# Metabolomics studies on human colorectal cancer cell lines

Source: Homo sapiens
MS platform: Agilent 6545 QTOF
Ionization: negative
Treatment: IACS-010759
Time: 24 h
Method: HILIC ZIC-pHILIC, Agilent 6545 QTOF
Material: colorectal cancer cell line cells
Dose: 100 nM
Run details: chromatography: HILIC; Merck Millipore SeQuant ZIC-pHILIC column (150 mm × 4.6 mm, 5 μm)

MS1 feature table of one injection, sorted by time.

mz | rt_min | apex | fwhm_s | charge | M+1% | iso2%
694.955 | 12.84 | 2.7e3 | 5 | - | - | -
143.071 | 12.84 | 2.0e3 | 22 | - | - | -
322.030 | 12.87 | 4.8e3 | 15 | - | - | -
319.099 | 12.87 | 3.3e3 | 14 | - | - | -
149.047 | 12.88 | 5.3e3 | 20 | - | - | -
149.061 | 12.89 | 2.8e3 | 14 | - | - | -
173.079 | 12.90 | 3.3e3 | 5 | - | - | -
411.090 | 12.90 | 2.3e3 | 20 | - | - | -
250.976 | 12.90 | 2.1e3 | 41 | - | - | -
319.076 | 12.91 | 5.8e3 | 15 | - | - | -
113.074 | 12.92 | 4.4e3 | 40 | - | - | -
150.041 | 12.92 | 3.3e3 | 18 | - | - | -
374.114 | 12.92 | 2.4e3 | 20 | - | - | -
96.987 | 12.92 | 2.3e3 | 7 | - | - | -
113.061 | 12.93 | 7.5e3 | 39 | - | - | -
189.077 | 12.95 | 7.5e3 | 21 | - | - | -
233.039 | 12.95 | 3.4e3 | 44 | - | - | -
560.900 | 12.96 | 6.9e3 | 45 | - | - | -
155.045 | 12.96 | 2.5e3 | 27 | - | - | -
127.026 | 12.97 | 4.7e3 | 22 | - | - | -
127.040 | 12.97 | 2.6e3 | 28 | - | - | -
331.025 | 12.98 | 2.0e3 | 14 | - | - | -
418.099 | 12.99 | 3.3e3 | 8 | - | - | -
158.054 | 13.02 | 2.4e3 | 32 | - | - | -
225.064 | 13.05 | 5.2e3 | 24 | - | - | -
225.083 | 13.05 | 3.0e3 | 11 | - | - | -
377.047 | 13.06 | 2.6e3 | 26 | - | - | -
204.103 | 13.06 | 2.5e3 | 21 | - | - | -
204.086 | 13.07 | 4.4e3 | 25 | - | - | -
231.005 | 13.07 | 3.9e3 | 76 | - | - | -
544.992 | 13.07 | 2.6e3 | 7 | - | - | -
187.114 | 13.08 | 3.8e3 | 20 | - | - | -
189.094 | 13.08 | 3.5e3 | 3 | - | - | -
444.996 | 13.09 | 3.2e3 | 33 | - | - | -
187.097 | 13.11 | 8.4e3 | 21 | - | - | -
154.057 | 13.13 | 2.1e3 | 28 | - | - | -
418.100 | 13.14 | 3.1e3 | 5 | - | - | -
252.015 | 13.15 | 5.9e3 | 81 | - | - | -
188.097 | 13.15 | 2.3e3 | 20 | - | - | -
174.972 | 13.15 | 2.2e3 | 14 | - | - | -
152.030 | 13.16 | 2.1e3 | 15 | - | - | -
157.025 | 13.17 | 9.4e3 | 19 | - | - | -
365.998 | 13.17 | 4.6e3 | 28 | 1 | 28 | -
113.036 | 13.17 | 3.9e3 | 22 | - | - | -
252.034 | 13.17 | 2.8e3 | 39 | - | - | -
164.035 | 13.17 | 2.1e3 | 72 | - | - | -
191.018 | 13.18 | 2.1e3 | 68 | - | - | -
161.046 | 13.19 | 2.1e3 | 110 | - | - | -
373.086 | 13.20 | 2.6e3 | 9 | - | - | -
201.077 | 13.23 | 3.7e3 | 23 | - | - | -
201.094 | 13.23 | 2.1e3 | 22 | - | - | -
231.087 | 13.24 | 5.5e3 | 21 | - | - | -
120.053 | 13.25 | 5.2e3 | 9 | - | - | -
435.106 | 13.25 | 5.1e3 | 20 | - | - | -
418.099 | 13.25 | 3.7e3 | 3 | - | - | -
231.106 | 13.25 | 2.6e3 | 18 | - | - | -
108.020 | 13.25 | 2.3e3 | 39 | - | - | -
784.150 | 13.26 | 2.5e3 | 22 | - | - | -
366.020 | 13.26 | 2.3e3 | 18 | - | - | -
95.992 | 13.27 | 3.3e3 | 87 | - | - | -
311.189 | 13.27 | 3.0e3 | 41 | - | - | -
132.923 | 13.28 | 5.4e3 | 222 | - | - | -
208.935 | 13.29 | 2.3e3 | 55 | - | - | -
326.031 | 13.31 | 2.9e3 | 30 | - | - | -
96.990 | 13.31 | 2.9e3 | 4 | - | - | -
217.072 | 13.31 | 2.0e3 | 39 | - | - | -
373.081 | 13.32 | 2.4e3 | 8 | - | - | -
252.034 | 13.33 | 2.9e3 | 56 | - | - | -
193.050 | 13.37 | 2.8e3 | 28 | - | - | -
245.004 | 13.38 | 2.1e3 | 87 | - | - | -
215.056 | 13.40 | 4.2e3 | 21 | - | - | -
171.012 | 13.40 | 3.5e3 | 171 | - | - | -
294.903 | 13.41 | 2.2e3 | 86 | - | - | -
215.093 | 13.41 | 2.1e3 | 4 | - | - | -
257.924 | 13.42 | 2.2e3 | 7 | - | - | -
180.038 | 13.45 | 6.6e3 | 24 | - | - | -
100.934 | 13.45 | 3.2e3 | 30 | - | - | -
156.945 | 13.45 | 2.3e3 | 11 | - | - | -
326.030 | 13.46 | 3.1e3 | 3 | - | - | -
416.111 | 13.46 | 3.0e3 | 11 | - | - | -
81.046 | 13.46 | 2.3e3 | 49 | - | - | -
99.058 | 13.47 | 2.0e3 | 37 | - | - | -
99.045 | 13.50 | 4.3e3 | 28 | - | - | -
198.971 | 13.50 | 3.0e3 | 256 | - | - | -
174.971 | 13.50 | 2.7e3 | 10 | - | - | -
544.992 | 13.51 | 2.5e3 | 13 | - | - | -
135.059 | 13.52 | 7.1e3 | 26 | - | - | -
115.934 | 13.52 | 3.2e3 | 161 | - | - | -
132.938 | 13.53 | 2.7e3 | 210 | - | - | -
297.152 | 13.53 | 2.2e3 | 43 | - | - | -
115.920 | 13.54 | 5.7e3 | 224 | - | - | -
416.113 | 13.54 | 3.1e3 | 9 | - | - | -
293.197 | 13.55 | 2.1e3 | 18 | - | - | -
310.901 | 13.58 | 2.6e3 | 94 | - | - | -
188.093 | 13.58 | 2.0e3 | 50 | - | - | -
166.054 | 13.59 | 8.3e3 | 220 | - | - | -
300.042 | 13.59 | 2.6e3 | 7 | - | - | -
96.979 | 13.60 | 4.7e3 | 93 | - | - | -
326.035 | 13.60 | 2.9e3 | 8 | - | - | -
143.035 | 13.61 | 6.7e3 | 39 | - | - | -
